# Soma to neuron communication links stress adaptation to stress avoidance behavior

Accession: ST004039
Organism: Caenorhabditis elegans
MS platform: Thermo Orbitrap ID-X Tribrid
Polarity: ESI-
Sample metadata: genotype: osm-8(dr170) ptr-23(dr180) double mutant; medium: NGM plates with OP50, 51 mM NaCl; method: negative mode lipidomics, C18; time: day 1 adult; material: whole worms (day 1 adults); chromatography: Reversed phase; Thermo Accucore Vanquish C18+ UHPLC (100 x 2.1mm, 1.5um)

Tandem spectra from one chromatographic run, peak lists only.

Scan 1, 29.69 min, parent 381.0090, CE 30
[61.988, 23%]
[93.925, 16%]
[129.899, 15%]
[217.003, 100%]

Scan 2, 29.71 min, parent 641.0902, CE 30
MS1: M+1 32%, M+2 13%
[94.997, 93%]
[100.934, 100%]
[173.026, 97%]
[177.918, 68%]
[364.833, 59%]
[436.048, 64%]

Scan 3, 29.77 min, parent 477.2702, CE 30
[59.014, 100%]
[61.988, 42%]
[97.066, 37%]
[217.002, 28%]
[344.325, 27%]

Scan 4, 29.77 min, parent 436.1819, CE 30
[50.828, 25%]
[61.988, 100%]
[82.979, 22%]
[92.331, 24%]
[97.539, 23%]
[169.646, 24%]
[296.645, 28%]
[363.970, 25%]

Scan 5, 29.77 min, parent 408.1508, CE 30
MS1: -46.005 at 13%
[61.988, 100%]
[89.101, 25%]

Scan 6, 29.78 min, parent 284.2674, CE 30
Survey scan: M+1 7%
[75.421, 10%]
[82.535, 12%]
[116.809, 11%]
[121.030, 10%]
[212.612, 10%]
[284.267, 100%]

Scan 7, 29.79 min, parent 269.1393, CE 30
[65.060, 100%]

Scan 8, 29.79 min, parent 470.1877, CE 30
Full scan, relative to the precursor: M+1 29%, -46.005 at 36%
[50.631, 17%]
[54.739, 18%]
[55.990, 18%]
[58.558, 18%]
[61.988, 100%]
[88.665, 18%]
[128.223, 22%]
[217.284, 17%]
[232.456, 17%]
[460.162, 21%]

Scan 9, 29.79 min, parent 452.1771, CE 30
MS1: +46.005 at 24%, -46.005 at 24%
[61.988, 100%]
[140.827, 18%]
[153.989, 17%]
[200.008, 17%]

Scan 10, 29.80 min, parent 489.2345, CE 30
[54.014, 38%]
[58.561, 44%]
[59.014, 100%]
[71.742, 37%]
[93.834, 39%]
[241.427, 37%]
[459.389, 40%]

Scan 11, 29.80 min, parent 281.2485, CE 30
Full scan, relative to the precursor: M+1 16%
[52.560, 2%]
[74.726, 2%]
[77.947, 1%]
[118.441, 2%]
[147.920, 2%]
[178.398, 1%]
[281.249, 100%]

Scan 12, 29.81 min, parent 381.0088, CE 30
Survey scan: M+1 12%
[61.988, 26%]
[74.010, 18%]
[208.072, 16%]
[217.002, 100%]

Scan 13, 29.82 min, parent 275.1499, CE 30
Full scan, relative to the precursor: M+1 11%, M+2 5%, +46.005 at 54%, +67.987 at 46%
[59.014, 100%]
[166.083, 37%]
[213.124, 36%]
[248.212, 36%]
[275.152, 89%]

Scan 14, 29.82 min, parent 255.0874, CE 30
[248.082, 100%]

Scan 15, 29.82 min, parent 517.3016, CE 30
[59.014, 90%]
[61.988, 100%]
[63.060, 47%]
[65.065, 56%]
[79.979, 57%]
[127.041, 50%]
[158.976, 73%]
[161.962, 53%]
[169.816, 55%]
[296.281, 56%]

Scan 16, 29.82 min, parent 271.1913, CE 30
[211.919, 81%]
[227.129, 73%]
[229.929, 65%]
[271.193, 100%]

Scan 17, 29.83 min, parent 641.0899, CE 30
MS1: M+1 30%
[69.848, 63%]
[84.164, 57%]
[100.934, 90%]
[173.026, 100%]
[393.502, 68%]

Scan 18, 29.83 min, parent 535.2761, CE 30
[127.811, 99%]
[320.081, 100%]

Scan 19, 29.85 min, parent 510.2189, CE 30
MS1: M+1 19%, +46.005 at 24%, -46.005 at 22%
[61.988, 100%]
[81.308, 24%]
[81.735, 21%]
[168.497, 26%]
[190.202, 24%]
[223.488, 27%]
[339.510, 26%]

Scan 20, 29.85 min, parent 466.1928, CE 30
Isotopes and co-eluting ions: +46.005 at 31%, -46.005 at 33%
[61.988, 100%]
[66.503, 20%]
[253.485, 20%]
[354.082, 19%]

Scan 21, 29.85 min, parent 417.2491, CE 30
[59.014, 100%]
[66.878, 22%]
[84.852, 19%]
[97.066, 22%]
[398.911, 21%]

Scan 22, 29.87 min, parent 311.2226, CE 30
[53.649, 48%]
[87.250, 53%]
[114.665, 42%]
[132.625, 43%]
[311.221, 100%]

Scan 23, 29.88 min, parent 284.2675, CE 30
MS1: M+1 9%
[68.889, 9%]
[202.986, 11%]
[221.166, 9%]
[275.154, 9%]
[284.268, 100%]

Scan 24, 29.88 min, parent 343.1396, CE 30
[59.014, 100%]
[69.928, 26%]
[194.194, 28%]
[216.013, 29%]
[306.670, 31%]
[343.137, 51%]

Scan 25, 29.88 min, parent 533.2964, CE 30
[59.014, 89%]
[270.823, 79%]
[397.726, 94%]
[427.983, 80%]
[516.790, 100%]

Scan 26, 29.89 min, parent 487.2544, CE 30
[59.014, 100%]
[111.028, 61%]
[111.959, 58%]
[134.983, 70%]
[143.069, 78%]
[420.292, 64%]

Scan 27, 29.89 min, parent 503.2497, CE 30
[59.014, 100%]
[61.988, 86%]
[67.974, 76%]
[74.060, 75%]
[117.871, 77%]

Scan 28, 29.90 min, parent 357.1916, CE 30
[59.014, 100%]
[59.924, 30%]
[87.009, 43%]
[171.856, 34%]
[301.794, 37%]
[357.189, 58%]

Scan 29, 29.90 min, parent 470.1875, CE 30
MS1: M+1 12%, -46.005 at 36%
[61.988, 100%]
[68.019, 19%]
[120.942, 19%]
[367.353, 23%]

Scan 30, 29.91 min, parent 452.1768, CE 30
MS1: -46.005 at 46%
[61.988, 100%]
[225.378, 16%]
[226.375, 16%]
[271.277, 15%]

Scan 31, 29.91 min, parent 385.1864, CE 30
[59.014, 98%]
[77.917, 68%]
[109.864, 67%]
[116.142, 76%]
[234.808, 74%]
[385.190, 100%]

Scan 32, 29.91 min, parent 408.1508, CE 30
[61.988, 100%]
[260.158, 21%]
[261.985, 23%]
[374.438, 21%]

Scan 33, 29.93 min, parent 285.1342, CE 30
[59.014, 100%]

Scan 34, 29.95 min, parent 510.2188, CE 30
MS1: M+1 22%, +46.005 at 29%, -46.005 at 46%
[61.988, 100%]
[287.300, 20%]
[423.365, 21%]
[505.144, 20%]

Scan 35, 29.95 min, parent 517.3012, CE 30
[59.014, 100%]
[60.804, 72%]
[155.524, 68%]
[167.387, 69%]

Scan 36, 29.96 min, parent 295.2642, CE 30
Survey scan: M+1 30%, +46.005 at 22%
[88.075, 10%]
[232.207, 9%]
[295.264, 100%]

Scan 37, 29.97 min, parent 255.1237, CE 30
[59.014, 66%]
[255.122, 100%]

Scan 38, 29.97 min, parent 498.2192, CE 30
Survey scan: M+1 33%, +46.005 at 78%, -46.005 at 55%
[61.988, 100%]
[65.481, 20%]
[104.820, 21%]
[263.648, 22%]
[339.768, 20%]
[381.914, 20%]

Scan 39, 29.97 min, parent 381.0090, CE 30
[53.891, 14%]
[64.900, 14%]
[102.502, 15%]
[121.651, 13%]
[183.948, 13%]
[217.003, 100%]
[257.683, 15%]

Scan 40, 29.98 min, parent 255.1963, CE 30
[84.869, 8%]
[255.197, 100%]

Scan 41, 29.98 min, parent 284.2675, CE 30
[50.521, 8%]
[76.072, 9%]
[172.192, 9%]
[175.300, 9%]
[284.267, 100%]

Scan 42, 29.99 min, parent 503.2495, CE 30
[59.014, 100%]
[73.009, 55%]
[158.975, 63%]
[402.433, 66%]

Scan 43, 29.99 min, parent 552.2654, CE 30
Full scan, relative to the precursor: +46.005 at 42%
[61.988, 100%]
[70.879, 30%]
[113.953, 36%]

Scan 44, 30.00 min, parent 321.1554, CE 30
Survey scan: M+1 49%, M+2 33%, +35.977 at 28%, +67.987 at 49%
[51.916, 28%]
[59.014, 100%]
[95.941, 35%]
[118.008, 31%]
